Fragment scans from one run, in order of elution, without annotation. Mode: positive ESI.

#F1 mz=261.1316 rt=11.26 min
Peak	Mass	Rel. Int.
1	261.1319	1000
2	115.9576	130
3	237.9536	114
4	130.0890	111
5	219.9372	104
6	226.8932	101
7	235.0776	91
8	244.1746	91

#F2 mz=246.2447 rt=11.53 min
Peak	Mass	Rel. Int.
1	246.2418	1000
2	228.2310	154
3	88.0777	90
4	216.9206	75
5	202.0528	70
6	172.9441	45

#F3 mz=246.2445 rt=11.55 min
Peak	Mass	Rel. Int.
1	246.2460	1000
2	124.0921	107
3	88.0731	74
4	167.1089	74
5	81.0691	70
6	233.9454	70
7	162.9035	64
8	107.0720	59
9	227.1733	59
10	121.9686	51
11	184.1662	48
12	206.1477	42

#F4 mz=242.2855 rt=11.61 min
Peak	Mass	Rel. Int.
1	242.2848	1000
2	132.0944	118

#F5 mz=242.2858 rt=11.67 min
Peak	Mass	Rel. Int.
1	242.2863	1000
2	139.0907	53
3	81.0705	40
4	85.0992	30

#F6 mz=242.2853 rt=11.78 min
Peak	Mass	Rel. Int.
1	242.2859	1000
2	113.1342	147
3	207.1462	141
4	187.1007	103
5	107.0844	82
6	223.1951	82

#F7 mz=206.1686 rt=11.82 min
Peak	Mass	Rel. Int.
1	191.1436	1000
2	163.0793	142
3	148.0868	135
4	175.1140	120
5	163.0975	113
6	128.9481	95
7	120.9580	73

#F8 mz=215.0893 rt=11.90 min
Peak	Mass	Rel. Int.
1	215.0890	1000
2	186.9343	101
3	156.1771	88
4	111.0775	81
5	174.1839	76

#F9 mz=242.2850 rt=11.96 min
Peak	Mass	Rel. Int.
1	242.2868	1000
2	110.1037	68
3	180.7811	57

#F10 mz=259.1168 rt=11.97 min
Peak	Mass	Rel. Int.
1	259.1175	1000
2	178.1253	95
3	257.2744	79
4	240.2720	62
5	230.2487	49
6	238.8921	49

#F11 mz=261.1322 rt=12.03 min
Peak	Mass	Rel. Int.
1	261.1330	1000
2	259.1138	74
3	208.8827	56
4	243.1562	47

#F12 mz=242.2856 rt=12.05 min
Peak	Mass	Rel. Int.
1	242.2870	1000
2	85.1005	101
3	85.0658	42
4	115.0757	32
5	218.9245	15

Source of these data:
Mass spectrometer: maXis
Sample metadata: run type: blank
Data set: AMG 500 09202016
